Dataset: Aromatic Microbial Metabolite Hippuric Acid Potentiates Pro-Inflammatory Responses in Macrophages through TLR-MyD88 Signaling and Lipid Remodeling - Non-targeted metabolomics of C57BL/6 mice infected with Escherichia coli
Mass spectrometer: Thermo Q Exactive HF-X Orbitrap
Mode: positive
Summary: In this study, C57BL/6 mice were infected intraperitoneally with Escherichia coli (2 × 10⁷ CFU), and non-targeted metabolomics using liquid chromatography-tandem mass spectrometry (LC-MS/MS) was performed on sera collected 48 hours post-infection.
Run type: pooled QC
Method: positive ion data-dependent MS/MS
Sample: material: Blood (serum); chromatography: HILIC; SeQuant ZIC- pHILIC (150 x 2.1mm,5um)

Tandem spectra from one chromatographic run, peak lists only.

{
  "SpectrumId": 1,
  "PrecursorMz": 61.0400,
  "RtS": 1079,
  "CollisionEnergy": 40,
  "msms": [[61.0400, 100]]
}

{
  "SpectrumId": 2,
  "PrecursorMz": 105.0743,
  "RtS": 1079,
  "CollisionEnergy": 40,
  "msms": [[95.0494, 100], [77.0392, 36], [79.0541, 30]]
}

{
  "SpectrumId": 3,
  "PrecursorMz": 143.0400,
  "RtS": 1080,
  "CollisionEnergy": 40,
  "msms": [[109.1867, 100]]
}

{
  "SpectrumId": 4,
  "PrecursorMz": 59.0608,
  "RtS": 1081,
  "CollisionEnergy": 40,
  "msms": [[59.0607, 100]]
}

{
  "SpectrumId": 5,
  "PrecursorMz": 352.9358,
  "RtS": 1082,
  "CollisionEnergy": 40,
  "msms": [[176.9716, 100], [158.9611, 47], [98.9844, 16]]
}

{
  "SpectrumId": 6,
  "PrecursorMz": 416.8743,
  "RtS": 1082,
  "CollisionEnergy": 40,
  "msms": [[416.8752, 100], [375.9071, 18], [357.8972, 9], [60.9141, 7]]
}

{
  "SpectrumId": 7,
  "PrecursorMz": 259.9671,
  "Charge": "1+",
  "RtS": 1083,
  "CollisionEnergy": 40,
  "msms": [[236.9509, 100], [218.9403, 10]]
}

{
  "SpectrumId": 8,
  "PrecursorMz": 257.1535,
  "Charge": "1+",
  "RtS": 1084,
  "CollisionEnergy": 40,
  "msms": [[212.0957, 100], [234.9618, 6], [257.1508, 6], [90.0916, 5], [123.0114, 5], [238.9353, 3], [72.0812, 3], [168.0694, 3]]
}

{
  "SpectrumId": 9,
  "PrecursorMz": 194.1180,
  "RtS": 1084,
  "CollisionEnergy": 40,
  "msms": [[176.9717, 100], [158.9611, 55], [72.0810, 26], [98.9845, 17], [123.0114, 11], [194.1149, 4], [71.0732, 3], [135.0444, 2]]
}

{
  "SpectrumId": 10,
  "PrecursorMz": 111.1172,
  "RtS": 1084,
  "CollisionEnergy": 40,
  "msms": [[70.0654, 100], [96.0686, 6], [69.0696, 5], [83.0609, 4], [88.0044, 3], [91.0546, 3]]
}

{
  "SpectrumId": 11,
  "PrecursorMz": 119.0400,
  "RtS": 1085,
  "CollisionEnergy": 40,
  "msms": [[91.0546, 100], [60.0767, 27], [96.0242, 25], [59.0736, 18], [113.0877, 15]]
}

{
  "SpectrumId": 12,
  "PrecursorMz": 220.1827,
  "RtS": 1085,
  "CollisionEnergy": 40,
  "msms": [[205.1592, 100], [220.1820, 39], [161.0966, 22], [202.9695, 18], [178.9757, 11], [202.9248, 10], [177.1275, 6], [57.0702, 5], [145.1009, 5], [160.9654, 4], [204.1473, 4], [189.1272, 3], [58.9414, 3], [117.8947, 3]]
}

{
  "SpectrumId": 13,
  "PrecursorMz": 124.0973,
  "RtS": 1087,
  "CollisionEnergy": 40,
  "msms": [[124.0397, 100], [124.0871, 70], [124.1119, 50], [124.0764, 35]]
}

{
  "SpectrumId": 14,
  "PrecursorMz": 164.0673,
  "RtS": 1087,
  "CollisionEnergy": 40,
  "msms": [[100.0246, 100], [82.0139, 50], [118.0354, 31], [106.0369, 12]]
}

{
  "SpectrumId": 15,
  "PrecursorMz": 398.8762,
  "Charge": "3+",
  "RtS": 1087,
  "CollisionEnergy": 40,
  "msms": [[398.8767, 100], [380.8674, 8], [416.8743, 4], [1077.2671, 3], [286.6037, 2], [416.1114, 2], [182.5127, 2], [724.6976, 2], [232.7402, 2], [103.9677, 2], [103.7007, 2], [99.6485, 2], [85.5201, 2], [95.3422, 2]]
}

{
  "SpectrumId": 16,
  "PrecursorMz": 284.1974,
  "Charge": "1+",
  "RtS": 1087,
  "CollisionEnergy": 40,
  "msms": [[239.1405, 100], [193.1340, 45], [217.5215, 24], [177.4869, 23], [123.7941, 22], [69.8521, 21], [56.2409, 20]]
}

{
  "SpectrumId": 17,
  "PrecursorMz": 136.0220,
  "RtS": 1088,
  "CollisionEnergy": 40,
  "msms": [[136.0220, 100], [109.0109, 7]]
}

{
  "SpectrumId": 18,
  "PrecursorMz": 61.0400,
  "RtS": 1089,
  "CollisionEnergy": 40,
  "msms": [[61.0400, 100], [57.6031, 2]]
}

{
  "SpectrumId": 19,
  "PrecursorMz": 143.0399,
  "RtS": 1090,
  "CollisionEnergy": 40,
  "msms": [[133.0370, 100], [107.8637, 85], [132.1405, 78]]
}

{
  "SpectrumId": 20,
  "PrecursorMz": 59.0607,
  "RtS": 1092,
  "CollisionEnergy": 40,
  "msms": [[59.0607, 100]]
}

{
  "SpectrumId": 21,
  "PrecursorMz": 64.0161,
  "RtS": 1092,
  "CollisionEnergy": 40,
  "msms": [[62.2388, 100], [53.9646, 97]]
}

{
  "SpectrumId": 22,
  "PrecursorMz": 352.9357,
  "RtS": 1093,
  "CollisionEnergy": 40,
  "msms": [[176.9717, 100], [158.9611, 52], [98.9845, 15]]
}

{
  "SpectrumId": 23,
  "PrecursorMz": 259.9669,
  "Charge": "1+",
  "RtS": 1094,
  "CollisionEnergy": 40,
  "msms": [[236.9509, 100], [218.9401, 11], [200.9303, 2]]
}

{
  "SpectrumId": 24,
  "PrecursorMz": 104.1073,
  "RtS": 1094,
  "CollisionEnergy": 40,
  "msms": [[104.1071, 100], [86.0601, 61], [58.6833, 22]]
}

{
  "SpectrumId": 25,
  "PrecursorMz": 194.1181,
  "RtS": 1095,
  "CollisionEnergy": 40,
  "msms": [[176.9718, 100], [158.9612, 53], [72.0811, 25], [98.9845, 18], [123.0114, 12], [71.0733, 5], [194.1185, 3], [135.0446, 2]]
}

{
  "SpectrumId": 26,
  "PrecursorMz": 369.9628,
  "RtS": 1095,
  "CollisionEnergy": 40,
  "msms": [[176.9720, 100], [158.9612, 27], [173.5127, 11], [69.1539, 11], [105.9093, 10]]
}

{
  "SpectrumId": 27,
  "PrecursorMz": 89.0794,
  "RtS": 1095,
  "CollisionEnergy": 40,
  "msms": [[89.0792, 100], [71.0689, 31], [72.0446, 14], [72.0809, 12], [84.9339, 6]]
}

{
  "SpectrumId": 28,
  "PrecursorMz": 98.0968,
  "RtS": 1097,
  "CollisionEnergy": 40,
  "msms": [[98.0969, 100], [56.9652, 28]]
}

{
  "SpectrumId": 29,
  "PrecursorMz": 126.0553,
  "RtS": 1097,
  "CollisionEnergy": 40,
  "msms": [[126.0554, 100], [98.0608, 12], [78.1713, 12], [86.1739, 10], [66.4802, 10], [74.9108, 10], [75.3275, 9], [67.1410, 9]]
}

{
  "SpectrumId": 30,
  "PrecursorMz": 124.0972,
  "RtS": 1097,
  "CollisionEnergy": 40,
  "msms": [[120.8812, 100]]
}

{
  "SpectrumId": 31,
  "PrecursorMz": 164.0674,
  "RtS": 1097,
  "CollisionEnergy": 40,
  "msms": [[100.0247, 100], [82.0141, 50], [118.0354, 31], [94.9167, 7]]
}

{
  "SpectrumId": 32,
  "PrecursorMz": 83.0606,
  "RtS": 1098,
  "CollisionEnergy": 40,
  "msms": [[83.0606, 100], [55.0546, 27]]
}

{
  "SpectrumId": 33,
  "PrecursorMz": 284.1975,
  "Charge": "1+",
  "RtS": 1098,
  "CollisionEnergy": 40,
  "msms": [[239.1398, 100], [160.5525, 21], [236.9600, 21], [200.2607, 21], [226.5496, 20], [232.3370, 20], [88.7387, 18]]
}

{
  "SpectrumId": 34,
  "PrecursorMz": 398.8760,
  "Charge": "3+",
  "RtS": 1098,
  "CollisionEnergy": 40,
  "msms": [[398.8769, 100], [380.8680, 8], [226.1788, 8], [304.2336, 7], [416.8797, 5], [186.7293, 2], [229.4514, 2], [855.9160, 2], [606.2083, 2], [608.5443, 2], [100.5628, 2]]
}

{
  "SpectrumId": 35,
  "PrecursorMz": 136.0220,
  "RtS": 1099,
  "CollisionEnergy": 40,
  "msms": [[136.0220, 100], [109.0109, 7]]
}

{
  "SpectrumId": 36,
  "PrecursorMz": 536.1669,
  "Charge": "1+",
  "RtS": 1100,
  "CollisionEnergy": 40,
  "msms": [[299.0626, 100], [167.0562, 39], [149.0455, 30], [91.0576, 28], [73.0472, 27], [201.9720, 25], [283.0312, 20], [359.9244, 18], [281.0500, 17], [344.9749, 15], [265.8687, 12], [235.7465, 11]]
}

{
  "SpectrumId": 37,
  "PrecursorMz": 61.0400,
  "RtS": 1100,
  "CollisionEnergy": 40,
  "msms": [[61.0400, 100]]
}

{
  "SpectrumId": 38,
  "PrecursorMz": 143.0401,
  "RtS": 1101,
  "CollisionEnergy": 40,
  "msms": [[120.0240, 100], [59.0497, 83], [109.0091, 79], [55.0294, 65]]
}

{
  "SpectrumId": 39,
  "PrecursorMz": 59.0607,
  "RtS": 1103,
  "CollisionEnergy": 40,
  "msms": [[59.0607, 100], [58.0659, 1]]
}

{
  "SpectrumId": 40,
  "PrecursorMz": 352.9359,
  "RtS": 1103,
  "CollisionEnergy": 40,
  "msms": [[176.9717, 100], [158.9611, 44], [98.9845, 15]]
}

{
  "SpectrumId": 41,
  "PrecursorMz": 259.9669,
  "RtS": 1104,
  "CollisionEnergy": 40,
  "msms": [[236.9510, 100], [218.9402, 11], [200.9288, 3]]
}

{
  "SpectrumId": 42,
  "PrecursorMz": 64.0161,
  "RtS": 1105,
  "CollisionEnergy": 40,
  "msms": [[58.3094, 100], [54.4146, 93], [58.5502, 91], [53.5864, 80], [53.4777, 78]]
}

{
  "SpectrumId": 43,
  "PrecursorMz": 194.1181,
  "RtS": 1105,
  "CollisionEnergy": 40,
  "msms": [[176.9718, 100], [158.9613, 52], [72.0811, 23], [98.9845, 18], [123.0115, 9], [71.0733, 5], [194.1183, 3], [135.0445, 3]]
}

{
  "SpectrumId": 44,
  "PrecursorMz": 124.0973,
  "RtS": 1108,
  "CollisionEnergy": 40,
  "msms": [[112.0395, 100], [83.0610, 83]]
}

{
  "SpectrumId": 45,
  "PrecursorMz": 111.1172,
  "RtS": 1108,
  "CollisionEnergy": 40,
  "msms": [[70.0654, 100], [96.0684, 6], [69.0702, 3], [56.9038, 3]]
}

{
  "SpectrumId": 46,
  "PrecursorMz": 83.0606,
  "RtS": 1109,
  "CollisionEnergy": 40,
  "msms": [[83.0605, 100], [55.0546, 15]]
}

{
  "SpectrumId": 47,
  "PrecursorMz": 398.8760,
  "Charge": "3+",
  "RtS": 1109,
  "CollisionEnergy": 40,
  "msms": [[398.8764, 100], [380.8681, 8], [227.4530, 4], [416.8795, 4], [227.4765, 3], [222.8092, 3], [230.2075, 2], [700.9116, 2], [198.0590, 2], [719.8228, 2]]
}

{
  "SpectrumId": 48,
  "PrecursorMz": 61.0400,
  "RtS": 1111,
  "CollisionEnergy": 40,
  "msms": [[61.0400, 100]]
}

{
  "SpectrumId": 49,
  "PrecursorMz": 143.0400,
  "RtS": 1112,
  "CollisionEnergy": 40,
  "msms": [[120.0232, 100], [136.5376, 98], [57.4444, 96], [90.4044, 95], [82.9528, 86]]
}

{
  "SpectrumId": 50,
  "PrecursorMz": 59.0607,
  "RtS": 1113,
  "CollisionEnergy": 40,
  "msms": [[59.0607, 100]]
}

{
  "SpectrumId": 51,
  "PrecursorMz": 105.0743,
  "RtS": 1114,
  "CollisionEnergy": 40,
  "msms": [[95.0497, 100], [77.0386, 72], [103.0545, 50]]
}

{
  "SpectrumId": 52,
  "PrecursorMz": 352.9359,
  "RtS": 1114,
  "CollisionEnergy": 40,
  "msms": [[176.9717, 100], [158.9611, 51], [98.9845, 16]]
}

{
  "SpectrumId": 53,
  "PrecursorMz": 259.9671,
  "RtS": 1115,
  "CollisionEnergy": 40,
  "msms": [[236.9510, 100], [218.9403, 12]]
}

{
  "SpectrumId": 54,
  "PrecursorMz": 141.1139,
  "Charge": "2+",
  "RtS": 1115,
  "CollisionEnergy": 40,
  "msms": [[141.1142, 100], [112.0874, 68], [164.9290, 39], [84.5590, 38], [152.7292, 32], [52.9979, 31], [186.1916, 31], [130.6015, 29], [101.8393, 28]]
}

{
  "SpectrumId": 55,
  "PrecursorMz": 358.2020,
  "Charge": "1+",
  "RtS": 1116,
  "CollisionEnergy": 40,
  "msms": [[170.9448, 100], [79.8096, 94], [111.6605, 89], [95.1861, 87]]
}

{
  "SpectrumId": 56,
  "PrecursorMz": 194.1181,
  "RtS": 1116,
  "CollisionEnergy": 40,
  "msms": [[176.9718, 100], [158.9612, 53], [72.0810, 22], [98.9846, 17], [123.0114, 11], [194.1155, 4], [71.0733, 3], [135.0442, 2]]
}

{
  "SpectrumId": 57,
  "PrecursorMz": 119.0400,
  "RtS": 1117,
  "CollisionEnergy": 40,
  "msms": [[91.0547, 100], [60.0768, 25], [59.0688, 18], [59.0735, 18], [96.0242, 15], [110.9198, 13]]
}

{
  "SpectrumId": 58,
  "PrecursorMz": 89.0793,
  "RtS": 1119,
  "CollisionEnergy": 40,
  "msms": [[89.0793, 100], [71.0686, 40], [72.0446, 21], [72.0810, 19], [75.0467, 8]]
}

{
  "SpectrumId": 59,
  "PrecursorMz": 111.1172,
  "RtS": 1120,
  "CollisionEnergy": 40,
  "msms": [[70.0654, 100], [96.0687, 5], [55.0547, 5], [88.0045, 4]]
}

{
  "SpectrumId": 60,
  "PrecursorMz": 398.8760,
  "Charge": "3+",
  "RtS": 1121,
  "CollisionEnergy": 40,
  "msms": [[398.8770, 100], [380.8683, 8], [416.8769, 6], [304.2354, 4], [226.1985, 4], [226.1719, 4], [767.7489, 3], [311.7498, 3], [384.0007, 2], [433.8511, 2], [456.8525, 2], [279.1707, 2], [168.8964, 2], [121.1712, 2]]
}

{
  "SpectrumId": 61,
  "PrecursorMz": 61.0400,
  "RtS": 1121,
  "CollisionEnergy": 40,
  "msms": [[61.0400, 100], [58.5338, 2], [57.6253, 2]]
}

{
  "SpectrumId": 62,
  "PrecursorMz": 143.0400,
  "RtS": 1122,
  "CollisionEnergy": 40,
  "msms": [[92.8023, 100], [85.8553, 81], [120.0237, 79]]
}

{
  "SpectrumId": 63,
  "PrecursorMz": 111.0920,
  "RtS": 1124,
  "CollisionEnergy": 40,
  "msms": [[111.0919, 100], [70.0653, 18]]
}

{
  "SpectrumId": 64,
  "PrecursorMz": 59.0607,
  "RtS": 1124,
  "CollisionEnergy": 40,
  "msms": [[59.0607, 100]]
}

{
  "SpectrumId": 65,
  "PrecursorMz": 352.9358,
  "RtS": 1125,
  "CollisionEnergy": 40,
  "msms": [[176.9716, 100], [158.9610, 51], [98.9844, 15]]
}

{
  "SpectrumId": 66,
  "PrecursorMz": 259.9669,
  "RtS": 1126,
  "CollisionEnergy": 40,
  "msms": [[236.9507, 100], [218.9402, 10], [200.9303, 2]]
}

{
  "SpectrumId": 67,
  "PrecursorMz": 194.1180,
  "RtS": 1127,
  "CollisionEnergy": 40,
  "msms": [[176.9716, 100], [158.9610, 49], [72.0810, 23], [98.9844, 16], [123.0115, 10], [194.1148, 4], [71.0731, 4]]
}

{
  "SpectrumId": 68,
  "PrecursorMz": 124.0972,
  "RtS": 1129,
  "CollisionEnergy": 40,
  "msms": [[67.6171, 100], [67.8270, 94]]
}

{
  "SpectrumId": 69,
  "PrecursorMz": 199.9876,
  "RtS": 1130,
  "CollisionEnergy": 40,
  "msms": [[158.9611, 100], [176.9714, 14]]
}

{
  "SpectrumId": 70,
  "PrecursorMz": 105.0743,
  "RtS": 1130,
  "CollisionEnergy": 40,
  "msms": [[95.0493, 100], [79.0542, 49], [61.0934, 44]]
}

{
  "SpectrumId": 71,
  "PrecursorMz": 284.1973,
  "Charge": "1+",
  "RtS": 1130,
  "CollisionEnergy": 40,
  "msms": [[239.1381, 100], [193.1355, 28], [81.0852, 20], [136.1542, 18]]
}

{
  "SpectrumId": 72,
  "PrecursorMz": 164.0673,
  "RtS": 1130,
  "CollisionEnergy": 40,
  "msms": [[100.0245, 100], [82.0140, 46], [118.0354, 28], [106.0371, 16], [93.0702, 6]]
}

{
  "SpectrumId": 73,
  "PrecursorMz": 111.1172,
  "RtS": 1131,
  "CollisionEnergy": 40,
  "msms": [[70.0654, 100], [96.0684, 7], [55.0548, 4], [69.0702, 4]]
}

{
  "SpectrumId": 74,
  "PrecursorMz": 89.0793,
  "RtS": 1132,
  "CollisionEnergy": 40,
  "msms": [[89.0792, 100], [71.0686, 33], [72.0446, 14], [72.0808, 11], [83.9069, 6]]
}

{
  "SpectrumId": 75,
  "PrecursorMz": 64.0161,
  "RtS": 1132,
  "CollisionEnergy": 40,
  "msms": [[59.8583, 100], [50.7779, 79]]
}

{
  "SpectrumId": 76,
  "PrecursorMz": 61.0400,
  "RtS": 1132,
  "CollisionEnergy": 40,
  "msms": [[61.0400, 100], [50.6466, 2], [57.6618, 1], [53.5025, 1], [51.6226, 1], [51.3727, 1], [56.2533, 1], [50.1917, 1], [59.2248, 1], [50.5684, 1], [54.7186, 1], [52.8129, 1], [51.9638, 1], [51.0506, 1]]
}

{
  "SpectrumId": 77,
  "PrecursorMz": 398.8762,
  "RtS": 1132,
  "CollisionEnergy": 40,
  "msms": [[398.8766, 100], [304.2375, 6], [380.8657, 5], [304.2036, 4], [52.0497, 3]]
}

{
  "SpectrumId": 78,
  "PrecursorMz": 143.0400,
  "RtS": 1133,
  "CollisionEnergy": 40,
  "msms": [[119.3903, 100], [64.5148, 93], [116.0102, 89], [69.4714, 84], [50.7426, 83], [64.5104, 83], [135.6234, 79], [76.9620, 79], [124.1853, 79]]
}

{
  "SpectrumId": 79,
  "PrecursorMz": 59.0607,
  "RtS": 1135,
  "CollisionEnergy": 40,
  "msms": [[59.0607, 100], [53.9495, 1]]
}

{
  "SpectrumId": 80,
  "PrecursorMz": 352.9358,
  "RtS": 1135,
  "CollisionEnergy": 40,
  "msms": [[176.9717, 100], [158.9611, 46], [98.9844, 16]]
}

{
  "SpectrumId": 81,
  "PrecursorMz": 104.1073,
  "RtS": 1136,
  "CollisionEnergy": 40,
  "msms": [[104.1074, 100], [86.0606, 20], [60.0811, 19]]
}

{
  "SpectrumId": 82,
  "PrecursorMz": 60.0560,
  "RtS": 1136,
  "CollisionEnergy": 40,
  "msms": [[60.0559, 100], [60.0447, 41], [60.0811, 32], [59.1012, 3]]
}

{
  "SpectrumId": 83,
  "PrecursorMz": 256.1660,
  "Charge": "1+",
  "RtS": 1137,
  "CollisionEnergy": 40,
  "msms": [[232.9293, 100], [239.1396, 82], [250.9402, 77], [193.1339, 57], [214.9193, 44], [237.9381, 35], [212.0949, 31], [165.1381, 17], [238.9369, 13], [225.1817, 11], [199.0992, 10]]
}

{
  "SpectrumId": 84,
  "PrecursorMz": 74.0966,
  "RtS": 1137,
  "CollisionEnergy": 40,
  "msms": [[74.0966, 100], [56.0499, 2]]
}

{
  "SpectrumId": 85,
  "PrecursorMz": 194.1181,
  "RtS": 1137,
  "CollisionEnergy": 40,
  "msms": [[176.9717, 100], [158.9611, 54], [72.0810, 43], [123.0114, 17], [98.9844, 16], [71.0731, 7], [135.0442, 6], [194.1146, 5], [59.0494, 3]]
}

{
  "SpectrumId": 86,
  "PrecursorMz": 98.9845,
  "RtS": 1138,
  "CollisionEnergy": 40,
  "msms": [[98.9845, 100], [82.0649, 5], [82.0292, 5]]
}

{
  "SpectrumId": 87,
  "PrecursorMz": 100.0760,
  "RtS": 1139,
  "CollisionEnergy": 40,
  "msms": [[100.0759, 100], [72.0446, 8]]
}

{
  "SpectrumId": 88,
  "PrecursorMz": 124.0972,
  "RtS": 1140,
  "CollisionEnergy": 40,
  "msms": [[51.0192, 100]]
}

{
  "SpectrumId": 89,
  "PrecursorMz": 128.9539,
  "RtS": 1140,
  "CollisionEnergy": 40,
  "msms": [[128.9538, 100], [62.9819, 26], [56.9806, 16], [66.9099, 13]]
}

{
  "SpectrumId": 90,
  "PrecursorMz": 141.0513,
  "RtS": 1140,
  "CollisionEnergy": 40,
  "msms": [[112.0870, 100], [85.0765, 63], [126.1601, 47]]
}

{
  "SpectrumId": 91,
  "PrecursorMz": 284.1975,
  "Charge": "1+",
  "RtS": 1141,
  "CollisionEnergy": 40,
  "msms": [[239.1396, 100], [242.9180, 36], [230.9062, 26], [232.0479, 26], [242.0215, 26], [115.0219, 21], [122.1059, 21]]
}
